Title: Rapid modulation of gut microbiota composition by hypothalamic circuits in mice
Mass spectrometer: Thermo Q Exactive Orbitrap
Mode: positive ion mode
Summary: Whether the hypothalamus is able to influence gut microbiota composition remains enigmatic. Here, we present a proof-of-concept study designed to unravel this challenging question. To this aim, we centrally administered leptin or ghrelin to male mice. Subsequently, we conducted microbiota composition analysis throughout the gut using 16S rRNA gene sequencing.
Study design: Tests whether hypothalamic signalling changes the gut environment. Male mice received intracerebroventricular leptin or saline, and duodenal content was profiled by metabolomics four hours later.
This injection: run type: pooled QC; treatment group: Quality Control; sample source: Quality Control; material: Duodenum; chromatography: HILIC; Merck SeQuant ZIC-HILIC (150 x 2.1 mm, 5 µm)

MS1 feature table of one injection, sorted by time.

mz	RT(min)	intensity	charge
183.091	4.59	4.9e5	-
159.028	4.59	3.9e5	-
883.554	4.59	3.4e5	1
98.060	4.59	3.1e5	-
180.138	4.59	2.2e5	-
290.134	4.59	2.0e5	-
104.107	4.59	2.0e5	-
131.162	4.59	1.9e5	-
173.107	4.59	1.6e5	-
175.002	4.59	1.4e5	-
401.239	4.59	1.2e5	-
200.107	4.59	1.2e5	-
347.134	4.59	9.9e4	-
135.066	4.59	9.9e4	-
671.219	4.59	9.2e4	-
788.375	4.59	8.5e4	-
345.176	4.59	7.5e4	-
129.102	4.59	7.1e4	-
75.100	4.59	6.5e4	-
140.107	4.59	6.0e4	-
557.329	4.59	5.3e4	-
416.352	4.59	5.0e4	-
109.072	4.59	4.9e4	-
108.081	4.59	4.8e4	-
766.558	4.64	1.1e6	1
102.091	4.64	9.3e5	-
652.337	4.64	8.2e5	1
88.039	4.64	6.9e5	-
86.060	4.64	4.4e5	-
446.399	4.64	4.3e5	1
387.223	4.64	4.3e5	1
764.543	4.64	3.5e5	1
72.081	4.64	3.5e5	-
792.576	4.64	1.8e5	1
494.347	4.64	1.2e5	-
151.123	4.64	1.2e5	-
513.267	4.64	9.3e4	-
294.227	4.64	8.8e4	-
576.302	4.64	7.7e4	-
155.081	4.64	7.4e4	-
353.324	4.64	7.3e4	-
149.041	4.64	6.7e4	-
321.216	4.64	6.0e4	-
476.306	4.64	5.0e4	-
750.536	4.64	4.8e4	-
272.100	4.70	6.1e5	-
160.133	4.70	4.2e5	-
794.590	4.70	1.2e5	1
432.209	4.70	1.1e5	-
577.518	4.70	8.8e4	-
386.362	4.70	8.6e4	-
158.096	4.70	6.9e4	-
95.063	4.70	5.4e4	-
125.107	4.70	4.6e4	-
567.349	4.70	4.5e4	-
123.055	4.75	1.8e6	-
331.095	4.75	1.3e5	-
397.244	4.75	1.0e5	-
276.101	4.75	9.4e4	-
360.165	4.75	6.1e4	-
749.530	4.75	6.1e4	-
332.145	4.75	5.6e4	-
714.505	4.75	4.0e4	-
114.066	4.80	1.6e6	-
100.076	4.80	1.2e6	-
74.096	4.80	1.1e6	-
82.048	4.80	6.7e5	-
88.039	4.80	6.4e5	-
259.201	4.80	3.8e5	1
369.213	4.80	2.1e5	-
229.170	4.80	1.7e5	-
150.077	4.80	1.4e5	-
84.044	4.80	1.4e5	-
267.097	4.80	1.3e5	-
79.990	4.80	1.2e5	-
81.042	4.80	1.1e5	-
144.065	4.80	1.0e5	-
211.069	4.80	8.9e4	-
589.351	4.80	7.7e4	-
148.036	4.80	7.1e4	-
147.983	4.80	5.7e4	-
372.285	4.80	5.1e4	-
252.086	4.80	4.7e4	-
146.117	4.80	4.6e4	-
719.540	4.80	4.4e4	-
310.164	4.86	1.1e6	1
358.331	4.86	7.8e5	1
172.060	4.86	7.2e5	-
168.065	4.86	4.2e5	1
340.125	4.86	3.9e5	-
88.076	4.86	3.7e5	-
171.076	4.86	3.1e5	-
432.383	4.86	2.5e5	1
334.160	4.86	2.1e5	-
129.066	4.86	1.8e5	-
390.321	4.86	1.5e5	-
141.113	4.86	1.4e5	-
273.123	4.86	1.3e5	-
147.076	4.86	1.2e5	-
503.245	4.86	1.2e5	-
124.076	4.86	1.1e5	-
150.055	4.86	1.1e5	-
430.229	4.86	1.1e5	-
520.272	4.86	1.0e5	-
100.112	4.86	8.4e4	-
302.171	4.86	8.2e4	-
676.365	4.86	8.0e4	-
742.536	4.86	8.0e4	-
419.213	4.86	7.7e4	-
176.164	4.86	7.5e4	-
143.081	4.86	7.2e4	-
474.255	4.86	6.5e4	-
472.276	4.86	6.0e4	-
111.055	4.86	5.5e4	-
182.081	4.86	5.5e4	-
199.144	4.86	5.3e4	-
559.308	4.86	5.2e4	-
117.074	4.86	4.9e4	-
232.118	4.86	4.0e4	-
247.129	4.91	6.6e5	1
220.100	4.91	6.5e5	1
229.118	4.91	5.1e5	1
120.081	4.91	3.1e5	-
371.228	4.91	1.8e5	-
498.324	4.91	1.7e5	1
291.100	4.91	1.3e5	-
156.138	4.91	1.3e5	-
409.244	4.91	1.2e5	-
740.520	4.91	1.2e5	1
405.198	4.91	1.1e5	-
131.016	4.91	1.1e5	-
543.313	4.91	8.8e4	-
470.260	4.91	8.7e4	-
136.112	4.91	8.3e4	-
184.060	4.91	7.3e4	-
428.249	4.91	7.3e4	-
269.149	4.91	7.3e4	-
123.117	4.91	7.0e4	-
170.081	4.91	6.5e4	-
187.108	4.91	6.5e4	-
378.198	4.91	5.0e4	-
186.076	4.91	4.7e4	-
189.102	4.91	4.5e4	-
334.237	4.91	4.0e4	-
194.154	4.97	1.3e6	1
206.084	4.97	1.2e6	1
512.467	4.97	6.5e5	-
333.217	4.97	2.6e5	1
208.064	4.97	1.9e5	-
274.139	4.97	1.5e5	-
174.185	4.97	1.1e5	-
130.109	4.97	1.1e5	-
205.097	4.97	9.4e4	-
450.393	4.97	9.2e4	-
300.326	4.97	8.8e4	-
258.145	4.97	8.1e4	-
210.091	4.97	7.9e4	-
423.233	4.97	7.0e4	-
444.245	4.97	6.7e4	-
716.521	4.97	6.2e4	-
192.138	4.97	6.0e4	-
892.436	4.97	5.9e4	-
168.123	4.97	5.2e4	-
164.054	4.97	4.8e4	-
224.107	4.97	4.7e4	-
484.436	5.02	6.4e5	-
482.420	5.02	6.0e5	-
138.091	5.02	4.4e5	1
214.180	5.02	4.2e5	1
166.123	5.02	2.9e5	-
236.164	5.02	9.6e4	-
125.071	5.02	4.4e4	-
245.076	5.08	8.7e5	-
472.342	5.08	7.6e5	-
113.034	5.08	5.7e5	-
474.358	5.08	4.2e5	-
293.113	5.08	3.8e5	-
176.118	5.08	3.8e5	-
316.211	5.08	3.6e5	1
480.404	5.08	3.3e5	-
514.283	5.08	3.1e5	1
777.394	5.08	2.2e5	1
243.170	5.08	2.0e5	-
541.195	5.08	1.3e5	-
223.144	5.08	7.2e4	-
450.358	5.13	1.3e6	1
446.326	5.13	9.8e5	1
442.388	5.13	8.9e5	-
185.107	5.13	6.3e5	1
146.154	5.13	4.5e5	-
154.038	5.13	4.1e5	-
440.373	5.13	2.8e5	-
110.035	5.13	2.4e5	-
154.025	5.13	1.6e5	-
190.107	5.13	1.6e5	-
67.029	5.13	8.8e4	-
170.067	5.13	8.2e4	-
558.222	5.13	6.6e4	-
128.045	5.13	5.0e4	-
412.342	5.19	7.3e5	-
685.358	5.19	6.7e5	1
83.058	5.19	6.6e5	-
286.310	5.19	6.4e5	1
414.321	5.19	5.9e5	-
79.029	5.19	4.4e5	-
139.061	5.19	4.3e5	-
67.042	5.19	3.5e5	-
668.332	5.19	3.0e5	1
83.040	5.19	2.9e5	-
85.026	5.19	2.7e5	-
257.113	5.19	2.6e5	-
412.306	5.19	1.6e5	-
85.024	5.19	9.4e4	-
267.172	5.19	7.7e4	-
794.420	5.19	7.2e4	-
126.128	5.19	4.4e4	-
85.027	5.24	8.4e5	-
410.289	5.24	7.8e5	1
420.310	5.24	5.6e5	-
384.311	5.24	4.2e5	-
196.169	5.24	3.5e5	-
105.042	5.24	1.9e5	-
277.154	5.24	1.7e5	-
434.203	5.24	1.5e5	-
60.079	5.24	1.4e5	-
92.002	5.24	1.3e5	-
164.107	5.24	1.1e5	-
519.113	5.24	9.5e4	-
284.294	5.24	9.2e4	-
69.069	5.24	7.9e4	-
69.068	5.24	7.0e4	-
460.377	5.24	6.5e4	-
210.123	5.24	6.3e4	-
189.069	5.24	4.2e4	-
201.113	5.30	1.4e5	-
239.118	5.30	9.3e4	-
272.294	5.30	8.6e4	-
358.295	5.35	1.8e6	1
356.279	5.35	1.8e6	-
470.347	5.35	1.1e6	-
392.279	5.35	8.2e5	-
124.112	5.35	4.4e5	-
156.059	5.35	2.1e5	-
175.071	5.35	1.0e5	-
149.107	5.35	9.3e4	-
380.279	5.35	8.8e4	-
208.064	5.35	7.5e4	-
390.264	5.35	4.6e4	-
105.953	5.35	4.6e4	-
132.102	5.41	1.7e6	1
180.102	5.41	1.3e6	1
366.263	5.41	1.1e6	1
200.164	5.41	8.0e5	1
442.316	5.41	6.1e5	-
170.117	5.41	4.3e5	-
120.081	5.41	2.1e5	-
253.093	5.41	9.8e4	-
266.174	5.41	8.9e4	-
358.270	5.41	6.9e4	-
278.142	5.41	6.8e4	-
128.143	5.41	6.7e4	-
203.118	5.41	5.6e4	-
866.625	5.41	5.4e4	-
125.107	5.41	4.2e4	-
382.258	5.46	7.8e5	-
438.321	5.46	6.7e5	1
330.263	5.46	4.3e5	-
328.248	5.46	2.7e5	1
224.128	5.46	2.6e5	-
240.195	5.46	2.2e5	-
663.333	5.46	1.4e5	1
436.305	5.46	1.3e5	-
570.324	5.46	9.4e4	-
163.123	5.46	7.2e4	-
345.130	5.46	7.1e4	-
229.154	5.46	7.0e4	-
178.123	5.46	5.9e4	-
464.337	5.46	4.8e4	-
202.180	5.46	4.3e4	-
414.284	5.51	7.8e5	-
340.248	5.51	4.9e5	1
416.300	5.51	3.5e5	-
154.123	5.51	2.3e5	-
442.352	5.51	1.5e5	1
235.144	5.51	1.2e5	-
470.260	5.51	6.7e4	-
181.133	5.51	4.2e4	-
245.186	5.57	1.1e6	1
130.159	5.57	1.1e6	-
162.102	5.57	7.4e5	1
412.305	5.57	6.9e5	1
206.084	5.57	4.2e5	-
440.337	5.57	3.1e5	1
398.290	5.57	2.9e5	-
114.091	5.57	2.5e5	-
204.113	5.57	2.4e5	-
83.081	5.57	2.3e5	-
299.232	5.57	2.3e5	-
472.277	5.57	1.5e5	-
402.212	5.57	1.2e5	-
137.107	5.57	1.2e5	-
159.124	5.57	9.3e4	-
371.228	5.57	5.4e4	-
306.279	5.57	5.2e4	-
500.283	5.57	5.1e4	-
769.364	5.57	4.8e4	-
111.092	5.57	4.8e4	-
193.133	5.57	4.7e4	-
135.092	5.57	4.7e4	-
386.289	5.62	1.2e6	1
498.324	5.62	9.9e5	1
87.044	5.62	3.1e5	-
536.324	5.62	3.1e5	-
67.042	5.62	3.1e5	-
302.232	5.62	3.0e5	1
410.290	5.62	2.8e5	-
147.115	5.62	2.3e5	-
312.216	5.62	2.1e5	-
300.216	5.62	2.1e5	-
256.190	5.62	1.3e5	-
444.368	5.62	1.1e5	-
141.102	5.62	1.1e5	-
196.133	5.62	8.0e4	-
333.122	5.62	7.5e4	-
106.052	5.62	6.4e4	-
515.352	5.62	6.0e4	-
219.097	5.62	5.8e4	-
95.063	5.62	5.0e4	-
152.071	5.62	4.4e4	-
387.223	5.62	4.3e4	-
209.128	5.62	4.2e4	-
356.243	5.62	4.0e4	-
458.347	5.68	2.4e5	-
450.284	5.68	2.2e5	-
357.213	5.68	1.2e5	-
139.112	5.68	1.1e5	-
158.117	5.68	1.0e5	-
370.258	5.68	6.7e4	-
388.268	5.68	6.7e4	-
298.201	5.68	4.8e4	-
102.128	5.73	1.4e6	1
271.092	5.73	1.4e5	-
277.158	5.73	1.2e5	-
86.096	5.73	9.6e4	-
444.332	5.73	4.9e4	-
123.092	5.73	4.6e4	-
118.123	5.73	4.3e4	-
134.096	5.73	4.1e4	-
492.186	5.79	2.9e5	-
410.105	5.79	2.4e5	-
130.123	5.79	8.0e4	-
228.159	5.79	7.5e4	-
842.625	5.79	7.5e4	1
145.097	5.79	4.2e4	-
468.281	5.79	4.0e4	-
190.097	5.84	5.5e5	-
174.149	5.84	4.9e5	-
114.128	5.84	4.1e5	-
384.274	5.84	4.0e5	1
190.050	5.84	3.2e5	-
176.128	5.84	2.9e5	-
206.048	5.84	2.5e5	-
264.159	5.84	2.5e5	-
534.361	5.84	6.7e4	-
206.117	5.84	5.9e4	-
478.315	5.84	5.0e4	-
84.081	5.89	1.6e6	-
116.107	5.89	1.3e6	-
480.277	5.89	1.3e6	1
288.216	5.89	1.2e6	1
498.288	5.89	1.0e6	1
156.138	5.89	4.0e5	-
128.107	5.89	3.2e5	-
462.266	5.89	1.6e5	-
133.330	5.89	8.8e4	-
771.379	5.89	6.7e4	-
534.370	5.89	5.8e4	-
593.333	5.95	4.3e5	1
129.110	5.95	2.8e5	-
124.087	5.95	1.8e5	-
208.154	5.95	1.4e5	-
112.112	5.95	8.7e4	-
575.371	5.95	5.7e4	-
460.218	5.95	4.6e4	-
186.185	5.95	4.4e4	-
519.310	6.00	4.3e5	-
654.382	6.00	9.3e4	-
106.052	6.00	5.8e4	-
328.321	6.06	1.2e6	1
158.154	6.06	1.1e6	1
548.336	6.06	6.9e5	-
496.272	6.06	6.6e5	-
83.058	6.06	6.3e5	-
529.294	6.11	1.3e6	-
102.091	6.11	1.0e6	-
506.278	6.11	8.2e5	1
142.123	6.11	7.5e5	1
408.311	6.11	1.5e5	-
149.107	6.11	1.5e5	-
314.305	6.11	1.0e5	-
